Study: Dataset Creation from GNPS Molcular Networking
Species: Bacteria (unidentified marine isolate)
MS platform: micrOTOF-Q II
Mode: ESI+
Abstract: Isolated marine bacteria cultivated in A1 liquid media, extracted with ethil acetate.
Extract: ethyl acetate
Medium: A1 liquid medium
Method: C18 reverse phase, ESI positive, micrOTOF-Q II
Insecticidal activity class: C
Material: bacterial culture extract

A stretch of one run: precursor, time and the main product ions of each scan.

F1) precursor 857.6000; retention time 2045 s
111.1208:75 131.0775:75 133.0816:93 266.1617:84 291.2132:89 309.1880:73 341.3400:100 342.2469:87 342.3545:75 353.1970:62 369.2098:85 369.3004:93 371.2307:75 414.1309:84 421.3737:69 433.2722:82 441.3300:73 444.2634:71 451.6877:82 459.2871:69 470.4475:78 473.2984:62 494.8291:71 558.6230:67 815.5696:67 838.4050:78 849.0555:84 853.6321:76

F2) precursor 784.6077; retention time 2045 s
97.0671:7 115.0750:5 117.0759:7 133.0831:10 211.1061:5 288.1520:6 295.2444:5 307.2975:5 309.2764:6 312.1914:6 317.2738:5 365.3156:4 375.2775:5 377.0465:6 377.2187:10 401.3542:5 401.4774:5 474.3383:5 495.3026:4 503.2990:7 504.3030:5 565.2776:5 571.3878:5 633.4778:5 723.5769:6 767.5854:24 768.5994:17 784.6163:100

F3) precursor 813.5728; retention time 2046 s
113.0579:17 115.0690:27 133.0828:100 177.1312:19 265.1589:33 272.1724:21 274.1750:19 309.1898:41 323.3630:21 325.2574:18 325.7465:22 333.1901:18 333.7757:19 341.3546:18 356.7879:18 383.7386:19 400.3343:22 421.2502:20 441.2707:26 459.4673:18 463.2415:26 545.4023:22 636.4758:19 805.0156:22 805.2575:18 805.5439:30 806.0483:35 813.5799:47

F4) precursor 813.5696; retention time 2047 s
131.0743:33 133.0866:61 134.0945:45 270.0375:45 273.7046:37 283.1720:65 296.6957:36 304.2414:39 307.2541:73 318.2221:42 333.1931:39 341.3341:100 350.2045:33 355.7841:71 358.7542:63 377.2171:40 385.3891:42 402.2879:53 485.3041:36 528.3874:33 592.3777:37 657.3280:37 783.4756:32 806.0518:59 806.5209:51 808.0331:38 808.5226:39 813.5771:70

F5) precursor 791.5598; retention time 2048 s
97.0590:29 130.1594:85 133.0841:92 295.6924:38 308.6817:25 309.1903:29 318.2128:26 333.7789:30 345.2343:25 353.2194:38 355.0862:25 358.2695:24 360.7387:26 378.2893:26 383.7582:24 385.3639:100 397.2376:31 443.9178:28 569.4987:25 593.3250:31 648.4477:25 719.1712:24 737.4690:32 766.4662:28 783.0397:61 783.5292:51 784.0780:40 785.5071:31

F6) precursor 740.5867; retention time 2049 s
117.0901:6 255.2321:4 256.1988:4 272.1938:4 299.2941:5 309.1970:6 316.2545:4 318.1811:4 322.7451:4 323.2268:4 327.2035:5 361.2299:5 365.3193:5 425.2955:5 457.2244:4 459.2794:13 460.2838:8 483.3552:4 505.3358:6 506.3497:5 563.3547:6 719.4626:4 723.5574:31 724.5716:13 725.5803:8 737.6009:16 738.5951:27 740.5862:100

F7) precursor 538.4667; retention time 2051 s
89.0545:3 97.1011:2 131.0988:4 257.2421:5 275.2512:5 315.2882:77 316.2843:20 333.3029:4 373.3325:8 374.3391:3 521.4391:5 536.6133:5 538.4676:100

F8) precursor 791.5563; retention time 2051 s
130.1578:30 131.0651:31 133.0870:38 265.1548:19 267.8057:19 298.3138:20 308.7388:20 317.7038:28 325.2874:19 327.1998:22 340.7168:20 341.3376:54 342.3393:34 348.9009:18 353.2148:46 354.2380:19 377.8067:22 385.3653:60 386.3535:23 397.2408:18 423.3121:21 557.4337:23 584.8565:20 596.4963:20 783.0433:41 783.5355:100 784.0419:72 785.5160:34

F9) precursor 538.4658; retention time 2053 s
89.0536:3 131.1097:5 257.2477:7 315.2870:100 316.2915:18 333.3050:4 373.3294:12 538.4662:93

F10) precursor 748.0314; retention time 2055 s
117.0851:14 133.0842:24 265.1612:25 295.6844:11 309.1907:22 333.1869:14 333.7845:16 334.2700:11 341.3355:53 353.2101:14 355.7795:13 356.2870:13 377.2230:11 377.8000:15 385.3677:44 397.2421:14 399.8133:14 441.2687:10 462.2548:9 471.7924:10 491.4208:12 613.3570:16 739.0123:51 739.5151:24 740.0165:16 741.4765:16 745.5855:39 748.0352:100

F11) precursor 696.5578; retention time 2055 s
99.0684:12 117.0833:15 133.0768:9 272.1942:14 273.1749:14 291.2250:19 309.2564:16 311.3011:23 331.2203:11 349.2546:12 387.2371:13 389.2540:39 407.2992:26 415.2576:28 465.3363:22 504.3464:11 505.3369:28 506.3270:10 540.4210:12 562.3541:13 563.3788:20 603.3900:10 621.4097:18 661.4728:9 679.5038:37 680.5370:28 693.9604:9 696.5676:100

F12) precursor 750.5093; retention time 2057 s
117.0914:9 133.0827:22 254.1523:9 265.1609:13 303.7498:9 309.1832:15 317.7018:9 333.1791:12 333.7753:12 334.2756:10 341.3469:16 353.2149:8 355.8048:8 377.2095:10 377.8021:12 378.3032:9 380.2739:7 397.2416:9 485.2859:8 739.0182:18 739.5210:20 740.0350:17 740.5157:8 741.4977:10 747.5414:27 748.0308:100 748.5323:61 750.5107:62

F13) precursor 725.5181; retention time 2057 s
117.0863:12 133.0838:15 254.1320:13 265.7375:14 295.6897:19 296.1871:13 301.2730:75 309.1941:27 327.2075:14 331.1904:14 333.7740:13 341.3402:41 355.7932:16 356.3056:28 380.2779:16 381.3633:13 385.3707:40 390.2348:12 407.3167:30 447.3750:16 582.8326:12 591.4226:12 717.0104:52 717.5042:39 718.0084:24 723.4630:19 723.5922:15 725.5156:100

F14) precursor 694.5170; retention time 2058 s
115.0704:31 117.0875:87 262.1949:22 271.1978:27 273.1903:42 289.2070:22 291.2134:51 291.7163:41 309.2734:21 313.1763:20 331.2014:32 349.2580:26 371.2420:22 389.2567:45 407.2949:100 408.3038:39 429.2715:20 447.3000:30 465.3339:28 487.3170:20 505.3304:56 540.4113:26 561.3450:29 563.3864:36 614.4711:19 661.4481:20 679.4891:52 692.4459:28

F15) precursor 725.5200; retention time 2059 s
117.0895:34 133.0840:58 254.1413:21 265.1752:13 274.1738:13 295.6973:14 297.3160:20 301.2717:27 309.1906:17 317.7040:20 326.2190:14 341.3402:63 355.7980:17 358.2657:12 377.2154:16 377.8036:15 378.3070:23 385.3635:45 421.8288:13 590.8641:21 591.3672:19 708.4960:13 717.0054:59 717.5079:60 717.9982:32 719.4828:23 719.9908:16 725.5188:100

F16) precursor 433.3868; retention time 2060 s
115.0678:100 120.0723:41 144.0678:6 221.2736:22 291.1878:23 295.0204:17 297.9141:11 300.1520:15 306.2076:35 307.1359:41 307.2131:65 334.2962:54 392.3542:31 394.2148:11 401.2775:20 406.3104:48 408.3590:93 411.4446:20 413.6974:37 415.3513:35 419.4328:52 431.2988:85

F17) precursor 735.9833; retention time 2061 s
117.0875:7 255.2371:10 265.1827:4 273.1774:4 280.1774:3 295.1962:3 296.2018:3 302.2006:7 306.1504:4 309.7060:5 313.7385:7 314.7621:3 316.2473:3 324.2169:6 341.3380:9 360.7637:4 368.2386:3 386.3743:3 403.9167:4 621.4080:5 639.3926:11 673.3208:4 733.1482:3 733.5436:100 734.0484:3 735.9857:24

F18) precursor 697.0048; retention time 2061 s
111.0813:24 115.0728:27 117.0889:57 262.1974:28 273.1864:90 291.2167:95 292.2133:27 302.2023:22 309.2702:30 311.3033:40 331.2128:47 349.2517:48 357.7502:24 367.2661:23 387.2280:31 389.2516:100 445.3138:22 447.2913:77 448.3014:25 465.3397:31 505.3338:56 563.3684:58 621.4250:63 679.4835:37 680.5096:34 683.5325:36 694.5770:49 695.4395:24

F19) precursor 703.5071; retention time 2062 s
117.0858:19 133.0834:51 252.1628:15 254.1343:22 265.1639:14 295.6963:16 297.3062:13 309.1930:38 341.3357:84 353.2151:16 355.7881:27 356.3031:19 358.2737:17 378.3015:20 385.3650:47 397.2403:16 399.8348:14 415.2495:13 421.2432:16 421.8343:12 485.2980:16 568.8554:14 694.9844:54 695.4902:43 696.0045:27 696.4745:26 701.5270:28 703.5069:100

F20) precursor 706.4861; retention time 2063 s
133.0910:23 274.1719:17 276.1496:60 292.2336:16 309.1930:17 336.2516:41 337.2556:17 341.3358:59 342.3422:28 353.2168:15 356.2907:20 377.2229:27 377.7952:20 385.3615:40 386.3791:16 402.2933:29 419.2213:28 421.2330:45 605.4905:14 695.4925:42 695.9860:17 696.4941:22 697.4539:24 697.9729:21 703.4933:41 704.0007:66 704.5065:43 706.4814:100

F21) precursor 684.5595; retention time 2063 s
133.0862:2 273.1841:2 276.1665:1 292.2335:2 301.2752:4 302.2708:3 304.1777:1 309.2071:2 314.2530:3 315.2404:1 316.2191:1 341.3376:2 345.2916:3 358.2761:1 363.3131:4 377.2180:2 385.3673:3 403.3315:3 404.3375:2 415.7983:1 421.3415:3 429.3786:2 479.3868:1 503.2908:3 667.5128:4 680.7386:2 682.5271:3 684.5555:100

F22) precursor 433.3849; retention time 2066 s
117.0838:66 173.9277:23 238.1965:29 290.1728:12 295.2265:52 327.3170:37 345.3375:53 362.2370:44 365.3024:40 371.3072:30 408.3629:78 431.3959:47 433.3792:100

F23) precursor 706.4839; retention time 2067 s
117.0885:48 133.0854:68 254.1380:32 276.1506:23 297.3102:14 314.2352:22 333.1878:15 336.2482:25 341.3397:97 353.2073:28 355.7905:18 358.2718:17 377.2052:24 378.3072:31 385.3623:58 386.3588:29 397.2383:25 421.2407:30 569.3387:21 571.3199:17 694.9935:25 695.4943:65 697.4826:17 701.4059:19 703.5158:34 704.0102:68 704.4985:49 706.4886:100

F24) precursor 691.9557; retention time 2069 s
262.1366:4 407.2968:5 683.9352:5 689.5153:100

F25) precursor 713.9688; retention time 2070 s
89.0520:55 101.0595:48 130.1540:75 282.8329:40 284.1626:43 285.1493:64 291.7290:48 301.2776:52 302.1999:85 302.7092:100 306.1494:81 309.2077:56 311.2921:56 323.2060:54 325.2847:40 331.2120:43 341.3650:66 375.2520:55 385.3669:50 388.2696:59 447.2765:44 574.3909:43 634.4417:66 652.7395:39 677.5307:52 693.4434:48 699.5388:81 711.5199:55

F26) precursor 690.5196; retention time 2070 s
133.0801:5 202.1656:3 251.1761:4 255.2267:3 262.1231:9 284.1404:4 291.7138:2 292.7329:5 295.2332:3 296.2008:3 306.1473:4 314.2344:3 326.1575:4 338.2237:2 341.3313:7 351.8170:3 353.2283:4 388.2668:6 407.2922:3 484.3568:3 653.5046:3 671.4703:2 683.4426:3 684.9382:3 687.5379:4 688.5199:3 688.8862:3 690.5178:100

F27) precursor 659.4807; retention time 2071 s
111.1102:21 117.0880:29 133.0883:45 254.1413:31 265.1624:31 274.1746:22 276.1526:23 283.1787:24 297.3131:26 309.1871:49 327.1957:24 333.1927:24 341.3396:100 342.3388:31 353.2176:38 358.2602:19 375.2131:19 377.2139:22 385.3636:57 386.3682:22 524.8231:28 525.3214:24 613.3409:20 650.9454:42 651.4569:24 653.4490:27 657.4735:23 659.4875:56

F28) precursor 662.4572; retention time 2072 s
117.0858:50 133.0875:80 254.1387:27 265.1705:32 297.3118:25 309.1920:38 314.2441:30 333.1947:34 333.7775:35 336.2531:34 341.3397:100 342.3433:38 353.2078:26 358.2638:32 377.2105:38 385.3729:98 397.2397:36 419.2271:32 421.2485:26 515.3607:32 650.9608:30 651.4644:61 653.4435:66 657.3536:49 659.4792:43 659.9813:29 660.4860:27

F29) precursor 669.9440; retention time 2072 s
95.0891:29 109.0930:43 133.0950:40 262.1321:100 287.1944:61 297.3084:35 299.0188:35 302.2133:32 303.2466:31 323.3382:29 327.1945:40 337.2570:33 341.3259:40 344.7374:65 353.2163:87 366.2378:63 366.7581:31 385.3669:60 388.2565:32 410.2708:33 427.2396:30 441.3524:39 453.7007:30 459.2717:36 509.1717:31 650.5179:31 655.5086:36 661.9412:66

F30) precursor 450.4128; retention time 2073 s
93.0304:11 108.9200:6 109.1206:11 111.1095:24 117.0926:27 125.1345:5 127.1422:35 265.1719:10 269.2495:31 270.2856:11 273.9336:3 274.9433:11 281.2422:9 295.3173:9 299.2971:77 300.2795:6 301.1114:4 326.2917:5 328.1617:7 371.1673:13 384.0281:4 401.1814:5 412.1841:9 430.9844:5 433.3787:100 434.4074:21 435.3297:4 435.5288:4

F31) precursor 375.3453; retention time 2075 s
110.0674:63 111.0437:33 193.0237:20 297.2909:29 329.1234:20 330.2794:46 340.1107:28 340.2675:31 357.1105:13 373.1866:100 373.3666:22

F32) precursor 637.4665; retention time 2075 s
117.0903:56 133.0851:62 254.1503:32 265.1646:36 276.1551:30 283.1756:28 287.1735:47 309.1866:52 314.2367:33 333.1855:25 336.2578:38 341.3385:100 342.3453:49 355.7879:35 377.2265:34 385.3605:95 421.2368:53 441.2650:32 485.3043:25 502.8170:36 513.3784:29 535.4562:30 579.4770:27 623.5162:30 628.9514:76 631.4125:36 637.4681:41

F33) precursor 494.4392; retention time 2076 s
97.0961:9 103.0640:4 111.1144:24 117.0896:13 125.1349:3 129.0876:4 130.0568:3 133.0930:4 285.2804:17 329.3024:100 330.3075:20 347.3272:4 387.3419:33 388.3462:6 478.4001:4 494.4440:53

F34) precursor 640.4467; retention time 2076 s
97.0962:35 131.0704:30 133.0879:100 254.1378:45 276.1526:53 287.1740:25 309.1874:23 314.2437:48 333.1866:27 336.2487:65 341.3432:87 342.3288:34 353.2098:44 358.7650:23 385.3621:69 386.3683:27 419.2296:25 502.3338:24 505.7749:30 613.3357:24 623.5195:30 635.3983:27 637.9638:26 638.4838:39

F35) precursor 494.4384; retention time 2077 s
97.1003:6 111.1142:16 113.1239:5 117.0935:7 125.1209:3 127.1473:4 133.0851:4 135.0951:4 271.2477:3 285.2763:32 286.2775:7 329.3049:100 330.3040:24 345.3027:3 347.3174:5 387.3434:28 388.3419:6 477.4050:5 478.4034:3 494.4337:58

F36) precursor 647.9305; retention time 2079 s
110.0289:7 241.1094:11 262.1465:16 265.1588:8 282.1059:7 283.2591:50 284.1310:10 287.0118:9 288.1938:7 306.1628:8 311.3012:17 341.3379:24 353.2195:14 366.2552:8 391.3348:8 395.2163:7 501.3177:7 513.7499:9 556.7090:8 569.2886:9 606.5179:7 608.4280:44 609.4196:18 628.4550:10 629.3187:9 644.4936:8 645.4966:100 647.9225:15

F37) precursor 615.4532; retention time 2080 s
117.0875:34 133.0823:17 265.1579:29 276.1508:19 283.1712:19 297.3050:20 309.1770:27 314.2468:27 327.2038:18 333.1823:38 341.3397:45 342.3441:18 377.2087:29 385.3721:39 386.3762:20 421.2313:28 435.2004:16 441.2695:30 547.3492:15 557.4382:15 569.3218:27 591.3420:22 606.9449:15 613.3557:20 615.4536:100

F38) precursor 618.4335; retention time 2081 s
133.0823:49 254.1463:24 265.1695:26 276.1555:54 283.1674:37 283.2698:42 309.1937:37 333.1958:25 336.2615:25 341.3337:100 353.2219:38 375.2061:23 377.2242:20 380.2860:19 385.3776:39 397.2443:23 421.2364:27 437.2467:23 441.2826:18 457.3048:19 483.2770:42 569.3062:21 573.3293:21 591.3583:34 609.4249:30 613.3454:33 615.4403:39 618.4385:52

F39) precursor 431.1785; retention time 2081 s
105.0772:2 358.0795:2 359.0732:2 385.1009:2 388.1137:3 395.0707:2 399.1100:7 400.2213:2 401.1371:8 402.1315:5 412.2825:2 415.1439:49 415.8305:2 416.1478:19 417.1489:9 418.1417:2 420.0756:2 429.3031:4 431.1749:100

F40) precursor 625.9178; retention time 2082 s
177.1175:23 262.1260:46 306.1603:25 309.1839:21 315.3119:17 327.7831:21 341.3376:41 352.2839:17 353.2099:23 362.1869:38 366.2471:26 385.3687:24 390.2718:17 393.1841:16 398.2308:23 400.2521:18 415.2590:27 424.4554:17 485.3582:64 499.3508:16 530.3787:27 585.2961:17 586.4283:100 609.4855:23 617.3738:31 618.3978:19 623.4180:20 623.5266:46

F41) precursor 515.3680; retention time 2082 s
110.1250:2 130.0406:2 130.9945:2 147.0444:2 276.2423:2 296.2393:2 300.1273:2 301.2626:2 314.1382:2 332.2877:1 380.6507:1 386.3670:2 395.3614:3 427.1996:1 430.1606:2 444.2324:2 468.3205:2 471.0750:3 473.0688:2 474.1046:3 475.3666:2 477.1148:2 479.3435:2 482.4148:2 496.3990:4 512.4140:2 513.4113:40 515.3685:100

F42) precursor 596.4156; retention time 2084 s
97.0913:17 117.0924:29 133.0851:100 254.1487:15 265.1664:14 297.3127:16 314.2358:20 333.1882:20 336.2587:29 341.3416:28 342.3447:21 377.2166:39 385.3707:37 419.2217:15 421.2354:42 441.3143:21 450.7552:15 487.3144:16 491.4224:22 513.3939:20 525.2940:21 527.3988:19 529.3633:16 544.3935:16 547.3047:15 569.3035:36 587.4064:20

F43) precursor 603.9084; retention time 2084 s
111.1496:23 117.0963:29 130.1537:23 249.1141:25 280.1966:27 286.1607:31 297.3112:61 313.2430:25 328.2007:24 341.3372:76 342.3431:31 353.2115:60 362.1934:40 367.8095:23 371.2284:23 387.3758:23 399.2678:27 415.2580:27 436.2769:25 453.0608:23 475.2673:29 479.2126:34 483.3035:23 496.4494:24 529.3759:51 585.2966:32 586.4274:31 601.4577:100

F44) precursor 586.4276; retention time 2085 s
130.1611:8 250.0565:13 251.0435:17 286.1546:14 303.7523:7 306.1187:40 306.2220:12 307.1192:22 331.1951:11 362.1780:30 371.2336:22 395.3586:11 404.2203:11 418.3695:14 419.0092:6 419.2518:16 441.3224:13 441.5414:8 456.7992:6 474.3148:35 530.3668:72 531.3776:14 568.4328:10 583.5729:10 584.2781:12 584.4523:11 584.6415:15 586.4362:100

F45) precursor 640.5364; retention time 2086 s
97.1039:1 117.0876:3 119.9691:1 131.1054:2 133.0862:2 301.2736:29 302.2746:8 319.2822:2 341.3346:2 342.3413:2 356.7818:1 359.3154:7 360.3156:1 377.3323:2 384.8042:1 385.3510:1 417.3592:1 450.3278:1 456.0520:1 469.3651:1 492.5111:1 498.0080:1 543.3870:1 623.5082:1 625.4143:1 637.4021:1 638.4934:2 640.5312:100

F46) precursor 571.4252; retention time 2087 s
89.0520:40 117.0904:100 133.0784:94 289.1567:36 297.3135:74 309.1890:43 311.2790:47 327.2000:37 328.1427:41 338.2702:42 343.1857:44 353.2068:53 354.2222:43 356.2728:50 371.1449:62 377.2171:43 379.6913:47 397.2445:39 415.2522:50 418.1356:41 419.2216:69 436.7935:54 513.1503:42 513.4102:44 518.2889:40 554.8823:37 569.5579:42 569.8557:50

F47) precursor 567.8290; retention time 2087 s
107.0784:53 115.1089:61 121.1019:67 122.0866:55 255.1027:94 263.1037:55 270.1144:51 298.1413:54 302.1489:52 303.2032:58 309.1187:74 312.0971:55 351.1854:48 352.2548:58 356.0944:54 367.1490:54 371.2231:51 379.1745:60 380.2585:56 397.1435:71 397.2705:90 398.1305:52 465.1796:53 500.2303:64 511.2150:61 553.4272:48 559.3187:84 565.6376:100

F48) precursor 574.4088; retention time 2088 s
46.9256:23 97.0889:21 177.1053:25 265.1567:36 266.1693:21 286.1166:18 289.1671:100 292.0957:20 298.1490:35 309.1783:28 310.2013:26 341.3434:35 353.2164:31 375.1848:52 377.1495:21 385.3766:23 398.2378:53 421.2479:20 429.5105:20 440.7489:31 443.2716:24 471.3197:35 479.2563:23 523.3278:22 535.4426:20 557.4432:35 567.3488:28 569.3228:56

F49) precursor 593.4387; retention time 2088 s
109.0953:54 111.1105:49 274.2899:43 283.1847:42 298.1800:47 309.1833:80 341.3464:64 341.8590:44 342.3438:39 353.1983:77 371.2248:100 385.3602:96 397.2426:39 415.2402:65 442.4321:42 443.3008:42 458.2765:39 459.2933:56 469.3619:38 479.2344:46 487.3124:38 525.2695:38 537.4435:44 543.4074:38 554.9313:55 569.3088:70 573.3951:43 590.3745:41

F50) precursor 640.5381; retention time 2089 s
117.0916:1 140.1095:1 301.2698:45 302.2958:3 303.2697:2 319.2764:8 356.0276:2 359.3187:6 360.3089:3 378.3217:1 404.2898:2 417.3519:3 541.9264:1 558.6549:1 590.3357:1 598.8889:1 624.5001:4 640.5356:100

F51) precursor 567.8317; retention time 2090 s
95.0802:17 102.0509:16 111.1114:13 132.1045:13 139.1488:13 175.9856:13 209.0202:12 265.1564:14 270.0801:11 277.0837:11 285.0197:15 294.1089:12 315.1760:12 324.0866:15 325.8025:13 340.1465:32 342.1346:13 343.1419:11 343.3608:15 345.1934:13 356.1483:15 366.1136:24 371.2223:24 378.1932:15 441.2800:11 559.3067:13 565.6307:13 567.8354:100
